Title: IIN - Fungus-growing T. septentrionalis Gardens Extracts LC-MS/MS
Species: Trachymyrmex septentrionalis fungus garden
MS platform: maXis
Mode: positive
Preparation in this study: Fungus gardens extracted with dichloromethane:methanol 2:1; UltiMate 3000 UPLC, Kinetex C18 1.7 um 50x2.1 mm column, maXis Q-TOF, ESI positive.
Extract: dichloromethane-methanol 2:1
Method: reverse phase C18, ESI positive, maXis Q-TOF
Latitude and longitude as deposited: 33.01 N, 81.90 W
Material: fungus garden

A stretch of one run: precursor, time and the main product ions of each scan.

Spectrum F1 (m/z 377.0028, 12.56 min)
113.965 26
115.961 100
131.930 14
131.970 23
133.966 32
156.897 18
172.870 22
172.954 14
188.920 14
229.966 21
230.892 32
234.840 15
248.955 18
250.934 23
277.955 24
285.834 16
296.844 18
311.286 20
318.958 14
325.072 16
331.953 15
371.971 25

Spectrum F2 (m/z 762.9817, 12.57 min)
415.982 6
455.984 5
477.984 12
514.815 5
540.005 13
582.008 9
602.025 22
603.024 5
619.418 5
629.945 6
637.962 6
675.959 13
677.962 100
678.975 10
693.905 6
695.979 38
696.975 10
701.932 10
705.986 8
721.958 65
722.948 5
739.970 19

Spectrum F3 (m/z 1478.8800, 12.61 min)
347.913 13
522.742 10
549.105 11
622.037 21
705.979 17
706.977 11
719.949 13
720.957 15
721.950 100
722.947 11
723.950 16
739.963 94
741.982 14
851.901 11
857.868 19
858.833 11
859.849 10
867.877 11
875.857 26
877.856 12
998.968 11
1060.060 11

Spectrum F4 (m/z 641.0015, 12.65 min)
134.995 33
246.894 46
253.136 27
262.895 28
315.838 28
318.804 100
392.792 42
413.926 31
473.186 52
485.529 55
492.771 30
495.757 35
506.955 30
554.768 32
568.742 28
582.008 37
602.021 88
602.811 39
616.655 43
624.039 34
634.347 61
637.984 46

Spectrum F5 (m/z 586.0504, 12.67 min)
131.006 15
164.874 13
186.921 13
206.972 11
214.925 11
218.866 14
267.933 11
271.860 12
305.824 12
331.965 12
334.318 15
349.977 11
373.943 13
415.458 17
435.072 11
439.270 12
450.725 12
475.999 21
479.154 13
558.021 100
559.027 23
586.050 12

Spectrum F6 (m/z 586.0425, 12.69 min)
103.052 10
133.975 11
162.920 12
246.927 12
248.981 10
309.786 12
312.918 10
319.859 10
333.910 15
389.369 16
390.953 10
393.968 23
398.221 11
406.347 11
423.082 12
434.970 17
441.373 12
458.970 11
475.998 20
558.018 100
559.022 15
582.740 12

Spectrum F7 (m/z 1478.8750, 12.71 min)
140.975 10
246.869 10
325.124 22
337.921 10
622.015 30
677.948 15
696.018 11
719.984 11
721.526 10
721.853 14
721.951 100
731.908 10
739.868 11
739.951 41
740.977 24
767.282 13
801.181 13
857.827 13
859.847 10
867.903 10
875.853 37
876.856 13

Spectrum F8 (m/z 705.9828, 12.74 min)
140.084 14
140.992 14
189.041 12
198.880 15
204.889 17
230.872 13
247.820 12
297.913 12
379.024 12
444.794 12
470.727 11
496.684 13
602.011 22
623.053 14
633.124 13
633.333 11
644.007 100
645.021 43
671.921 12
681.504 12
687.957 18
705.988 40

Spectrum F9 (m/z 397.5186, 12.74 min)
105.979 6
113.991 7
115.959 100
116.959 8
131.974 8
133.969 41
151.982 6
229.922 6
237.109 6
286.969 16
287.976 8
289.946 7
295.977 9
296.978 11
307.978 11
308.975 10
311.952 17
316.988 14
317.990 7
348.984 8
353.954 8
393.975 9

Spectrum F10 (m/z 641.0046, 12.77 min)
224.938 15
292.994 13
319.889 15
395.021 10
398.954 14
399.221 14
401.029 13
404.185 12
412.990 11
413.757 11
496.107 15
518.001 11
520.002 27
530.785 13
536.854 13
538.016 14
539.993 14
543.173 17
557.060 12
602.018 100
603.040 19
631.008 16

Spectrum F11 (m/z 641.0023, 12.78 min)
265.005 9
319.730 13
329.956 11
399.086 10
399.459 9
407.743 10
424.026 7
445.204 7
453.887 9
478.173 8
513.211 8
520.495 14
539.987 12
541.027 7
542.755 10
557.997 10
582.022 19
597.122 9
602.019 100
603.043 8
622.136 16
641.004 17

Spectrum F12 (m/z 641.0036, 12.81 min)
250.935 19
251.163 31
254.916 35
310.984 24
385.343 21
413.874 30
420.961 32
435.785 31
511.604 25
516.651 23
538.730 27
544.646 37
562.035 24
579.803 22
582.024 43
593.047 18
601.977 35
602.028 100
603.029 19
603.261 30
622.020 27
640.998 22

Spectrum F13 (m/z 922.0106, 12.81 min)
267.063 11
267.091 8
279.004 11
282.880 9
301.136 29
305.237 9
403.888 10
460.186 9
462.914 15
478.919 9
527.224 8
573.059 7
622.033 20
644.010 21
677.994 8
687.051 8
691.985 11
711.927 8
713.907 9
730.986 11
865.830 10
922.013 100

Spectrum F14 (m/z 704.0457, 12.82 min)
225.984 7
230.889 8
241.095 8
264.011 9
318.882 8
349.827 8
360.011 13
390.970 7
442.891 6
474.820 9
494.892 9
513.969 6
573.378 10
577.968 8
587.813 7
602.033 12
610.714 9
622.043 14
644.004 100
645.007 11
661.311 7
694.917 6

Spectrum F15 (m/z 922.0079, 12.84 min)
160.967 14
264.875 11
266.920 10
282.885 9
284.877 13
297.201 13
301.138 20
305.230 10
309.017 10
311.174 10
354.880 9
536.753 12
539.952 9
554.645 9
622.031 17
644.011 11
695.959 9
705.981 11
714.943 12
728.001 14
861.113 9
922.014 100

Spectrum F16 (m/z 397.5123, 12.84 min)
115.003 9
115.961 100
116.947 10
132.940 8
133.972 21
175.984 16
267.159 10
277.973 17
286.974 10
297.160 9
298.968 8
307.108 12
317.974 8
327.989 8
328.991 15
352.948 8
355.193 8
355.958 9
358.988 9
373.971 25
393.980 10
395.398 9

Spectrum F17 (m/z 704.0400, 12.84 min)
134.970 9
177.982 11
231.972 13
250.938 9
287.012 10
288.869 9
348.811 11
351.074 7
376.894 10
382.736 6
391.887 7
398.840 9
496.891 16
503.659 7
582.029 9
584.380 14
602.023 28
622.042 24
641.343 9
644.005 100
644.975 13
677.960 7

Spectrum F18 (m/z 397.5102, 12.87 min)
115.959 100
116.962 13
121.999 9
133.968 19
141.954 9
202.894 8
213.864 8
269.886 10
270.972 12
278.959 13
286.966 10
296.985 10
298.970 8
307.950 8
308.978 8
309.952 9
318.818 8
326.003 9
328.991 8
337.992 15
338.996 10
347.992 8

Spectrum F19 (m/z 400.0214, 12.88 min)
113.962 14
115.960 100
133.970 55
157.972 7
165.011 6
204.974 8
210.925 7
229.920 18
247.939 13
254.933 14
267.945 8
277.965 12
296.985 8
298.965 13
316.977 13
330.975 7
353.016 7
371.966 10
373.970 16
374.996 7
375.962 9
376.953 8

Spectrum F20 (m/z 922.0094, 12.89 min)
286.885 11
287.840 12
298.846 12
301.142 56
302.149 11
553.743 10
582.063 12
586.396 11
608.704 11
622.014 13
623.029 19
642.725 12
677.672 9
696.000 9
714.669 13
716.967 11
731.974 13
746.956 9
747.589 9
789.972 10
916.324 9
922.012 100

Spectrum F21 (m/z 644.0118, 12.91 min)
185.953 10
266.937 9
281.072 8
299.957 7
349.786 8
357.116 9
413.997 9
433.954 11
456.095 10
469.119 10
471.732 9
490.801 14
537.992 8
540.007 8
542.990 7
558.004 11
559.968 7
602.029 22
603.026 8
622.042 6
637.963 19
644.018 100

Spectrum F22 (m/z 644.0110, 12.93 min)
204.892 7
217.036 8
223.998 11
244.925 6
259.852 9
302.826 7
310.982 7
334.012 8
354.949 8
384.092 5
396.944 7
451.949 6
452.146 8
492.924 5
542.000 6
582.030 10
602.021 18
602.891 9
604.053 6
622.011 6
639.968 8
644.010 100

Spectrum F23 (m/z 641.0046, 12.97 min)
178.085 25
228.910 18
370.851 23
391.873 9
399.146 23
419.920 12
438.691 9
460.750 8
475.257 12
481.169 15
519.990 14
540.008 14
585.170 7
602.024 100
603.023 23
606.070 9
619.969 16
622.036 16

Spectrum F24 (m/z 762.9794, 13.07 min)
139.048 19
140.113 16
415.977 35
436.895 12
455.977 14
464.165 10
527.950 17
540.001 42
541.009 18
591.919 10
602.018 52
623.031 10
637.959 13
677.970 100
678.975 19
695.976 36
696.993 14
705.970 13
721.889 11
721.967 61
722.964 14
739.951 19

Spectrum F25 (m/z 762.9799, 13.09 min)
264.922 13
299.056 10
370.931 10
422.873 13
504.002 12
539.891 12
540.013 18
566.730 12
591.937 13
602.021 52
629.628 12
655.936 13
677.967 100
678.017 20
678.273 10
679.971 10
693.640 14
695.979 32
718.976 11
721.948 74
722.961 10
739.961 35

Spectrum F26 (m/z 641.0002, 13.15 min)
269.992 22
309.735 11
337.110 18
398.239 11
413.264 16
431.141 12
516.739 9
524.755 13
534.999 12
539.988 16
541.028 10
582.011 8
582.985 8
601.975 12
602.032 100
602.145 7
603.026 9
604.031 16
617.307 10
631.032 21
640.998 34

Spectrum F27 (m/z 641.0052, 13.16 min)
242.958 12
308.822 21
310.992 20
370.820 7
374.891 13
432.874 15
446.105 11
465.806 7
480.776 23
501.985 11
505.675 11
540.013 11
562.019 7
568.694 8
590.376 9
602.023 100
603.019 21
622.032 11

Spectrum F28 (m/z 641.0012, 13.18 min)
262.918 9
331.958 14
354.199 9
393.977 12
395.167 8
433.129 12
435.957 9
436.839 12
455.992 7
458.909 12
530.306 5
533.313 12
540.072 13
558.001 15
580.003 8
602.023 100
603.032 6
620.197 10
637.978 17
638.158 12
638.265 6

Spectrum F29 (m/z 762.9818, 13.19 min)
190.985 11
268.998 8
312.951 16
329.925 9
394.078 10
436.988 8
443.893 11
488.759 13
540.013 23
548.924 9
564.022 14
582.010 12
602.028 38
622.028 21
622.584 8
675.967 21
676.959 8
677.966 100
695.974 63
705.987 8
721.950 65
739.967 18

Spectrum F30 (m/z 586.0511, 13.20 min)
191.962 14
245.937 16
252.898 9
329.103 7
396.944 8
405.348 10
413.969 11
414.980 9
433.988 11
455.991 11
473.011 10
475.986 18
476.988 9
509.116 10
527.285 9
543.319 9
558.016 100
558.941 12
559.026 13
562.332 6
570.202 11
586.046 62

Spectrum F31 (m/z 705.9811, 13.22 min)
144.959 12
167.044 12
175.034 14
191.051 8
207.040 12
372.860 8
400.832 13
416.962 10
454.744 8
520.788 10
543.780 13
582.008 13
602.010 9
608.698 9
644.004 100
659.966 10
685.948 16
685.990 8
686.984 11
687.961 9
690.054 9
705.983 50

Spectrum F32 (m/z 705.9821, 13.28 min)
220.937 9
248.939 4
337.796 7
363.798 9
369.869 9
413.874 8
539.029 8
555.945 6
562.020 5
571.770 5
582.000 8
602.018 9
603.024 9
622.031 12
622.079 4
644.013 100
677.987 5
685.991 5
705.981 62

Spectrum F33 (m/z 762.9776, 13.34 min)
251.908 12
330.946 12
331.954 21
435.990 9
455.999 9
602.027 56
609.924 11
622.028 12
645.081 9
657.241 8
675.477 10
675.999 9
677.959 100
695.975 31
705.985 22
720.948 9
720.993 11
721.858 10
721.955 52
722.983 8
723.968 15
739.960 20

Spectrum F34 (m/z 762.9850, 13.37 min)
233.941 13
310.983 11
375.963 9
404.853 10
417.984 9
451.972 10
482.030 11
540.016 11
566.903 13
602.021 19
622.055 21
637.962 12
655.973 9
675.939 9
677.963 71
678.958 11
695.974 27
705.984 16
719.954 12
721.954 100
722.948 17
739.950 20

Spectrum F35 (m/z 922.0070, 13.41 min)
282.960 8
301.137 11
338.119 6
380.964 7
463.156 9
510.138 6
524.044 5
567.043 10
567.672 8
598.978 8
623.028 6
643.999 8
671.674 7
707.220 6
716.900 9
728.750 5
748.942 6
757.947 5
789.977 7
790.080 9
828.684 7
922.013 100

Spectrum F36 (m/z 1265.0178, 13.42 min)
226.958 9
261.142 13
285.833 10
369.262 9
380.776 9
386.969 10
558.742 10
573.658 11
600.841 4
642.366 11
644.016 100
645.017 9
646.015 7
801.263 5
846.961 10
859.323 4
920.870 8
932.610 11
962.521 10
1002.126 7
1226.862 6
1237.859 8

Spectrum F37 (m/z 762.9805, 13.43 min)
331.958 22
385.869 12
393.943 12
395.990 20
435.977 15
476.977 14
502.000 14
540.000 21
593.942 15
602.026 24
622.023 14
675.911 11
677.958 100
678.760 11
678.965 27
695.975 18
719.960 27
721.950 39
722.955 20
739.961 18
740.001 12
759.031 13

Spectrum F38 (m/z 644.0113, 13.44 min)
281.007 8
288.924 10
390.807 7
394.973 8
418.384 5
466.843 5
472.839 8
501.035 12
522.102 7
540.017 7
541.991 8
562.011 14
582.021 14
602.022 33
602.201 10
638.966 8
639.976 9
640.238 6
644.013 100

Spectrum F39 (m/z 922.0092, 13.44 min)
229.923 11
233.068 9
252.108 8
301.145 23
302.139 5
316.195 10
447.927 9
503.587 9
537.678 7
622.021 17
622.050 11
649.586 8
677.963 8
699.519 11
700.632 9
705.983 8
722.960 9
729.937 5
730.950 8
783.654 14
845.615 7
922.018 100

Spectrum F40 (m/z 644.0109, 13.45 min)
271.821 10
289.938 10
290.990 14
292.920 7
338.925 13
393.980 8
457.973 4
540.010 9
601.696 5
602.023 40
602.996 9
619.959 6
620.237 6
625.005 7
644.009 100

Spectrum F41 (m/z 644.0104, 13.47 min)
246.988 11
276.876 19
342.965 11
368.821 11
373.954 16
382.001 14
408.818 18
434.920 13
455.973 6
462.865 12
502.010 8
518.013 6
582.041 11
602.041 58
618.992 7
636.558 5
644.016 100

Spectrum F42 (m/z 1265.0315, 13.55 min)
367.923 10
552.823 9
622.029 9
628.102 7
644.009 100
645.014 29
646.029 7
647.025 8
756.044 12
808.508 15
843.290 17
852.029 16
869.611 15
875.585 8
890.436 8
946.677 17
949.470 8
1008.321 11
1016.514 8
1019.241 10
1116.186 10
1125.787 9

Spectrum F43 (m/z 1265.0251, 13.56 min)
358.838 9
483.826 5
489.909 7
544.803 12
552.726 16
568.762 6
594.600 18
608.948 8
643.638 6
644.012 100
645.012 24
703.685 14
791.698 11
825.622 8
858.546 7
863.007 10
988.796 9
997.686 8
1053.753 10
1059.607 6
1087.864 5
1090.432 5

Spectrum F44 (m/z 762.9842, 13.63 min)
168.006 12
271.057 14
286.918 13
373.960 12
382.929 14
415.980 13
416.043 21
424.877 13
457.970 11
540.028 20
547.957 11
582.026 12
602.023 33
622.016 16
638.960 11
677.966 100
678.950 21
689.859 11
695.981 29
705.986 12
721.957 39
739.962 28

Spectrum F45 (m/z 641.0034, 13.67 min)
220.934 19
299.986 13
313.230 8
339.209 17
352.868 31
353.976 12
354.040 21
376.960 25
380.055 17
399.069 12
432.060 22
455.957 12
484.978 26
502.931 16
540.007 13
552.719 19
563.073 19
582.012 22
602.022 100
603.018 38
619.982 20
637.961 14

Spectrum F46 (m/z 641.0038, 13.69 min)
184.092 14
192.849 11
261.029 8
266.979 10
284.852 12
348.168 18
354.949 14
385.900 17
434.181 9
443.957 9
444.179 9
453.865 10
456.911 13
485.711 9
498.848 9
561.951 16
602.033 100
603.028 21
604.035 10
619.960 9
620.058 11
631.511 9

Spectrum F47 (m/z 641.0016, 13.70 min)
125.991 36
163.049 27
332.217 33
334.973 33
339.015 40
339.913 32
351.964 41
352.941 25
353.081 32
373.948 31
388.896 36
401.977 24
436.052 43
441.747 29
455.976 31
493.743 29
525.408 53
551.921 29
557.955 30
562.016 27
598.185 35
602.021 100

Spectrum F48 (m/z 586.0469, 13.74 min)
187.008 8
227.989 8
229.955 11
250.985 6
288.948 10
307.943 7
332.977 8
340.864 7
357.110 11
374.966 10
393.978 7
412.789 13
414.952 11
437.007 9
455.986 10
457.004 7
472.848 6
475.972 9
476.010 13
491.681 12
558.013 100
559.022 18

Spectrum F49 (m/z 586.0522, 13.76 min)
129.966 19
211.964 14
274.924 8
288.999 9
289.939 8
310.890 8
331.813 12
331.955 11
352.900 14
354.866 7
371.886 12
373.969 10
379.012 7
393.973 10
396.959 11
433.693 7
475.993 36
494.001 20
558.012 100
558.081 10
559.023 12
586.049 33

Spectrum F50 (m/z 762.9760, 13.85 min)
140.070 25
331.950 11
352.944 12
393.968 18
465.907 12
477.981 16
507.914 12
518.007 11
538.011 17
540.004 52
564.023 13
602.024 98
603.000 12
622.030 69
675.959 27
677.966 100
678.953 14
693.969 16
695.899 12
696.001 36
705.980 18
721.970 18

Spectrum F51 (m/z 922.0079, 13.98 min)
189.053 5
201.033 7
241.114 11
269.851 7
301.146 13
302.148 7
351.825 4
523.096 8
553.727 6
572.855 8
622.033 5
643.974 5
699.825 9
713.970 6
729.912 6
729.960 5
772.924 4
817.955 7
844.881 5
873.967 7
918.447 6
922.000 100

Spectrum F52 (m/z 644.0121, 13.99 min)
175.035 22
227.067 15
233.982 20
248.982 17
278.898 16
348.838 16
374.874 19
434.897 21
470.992 8
526.783 25
541.999 21
582.023 20
593.884 20
595.965 14
599.953 9
602.039 100
603.021 11
632.972 21
641.002 46
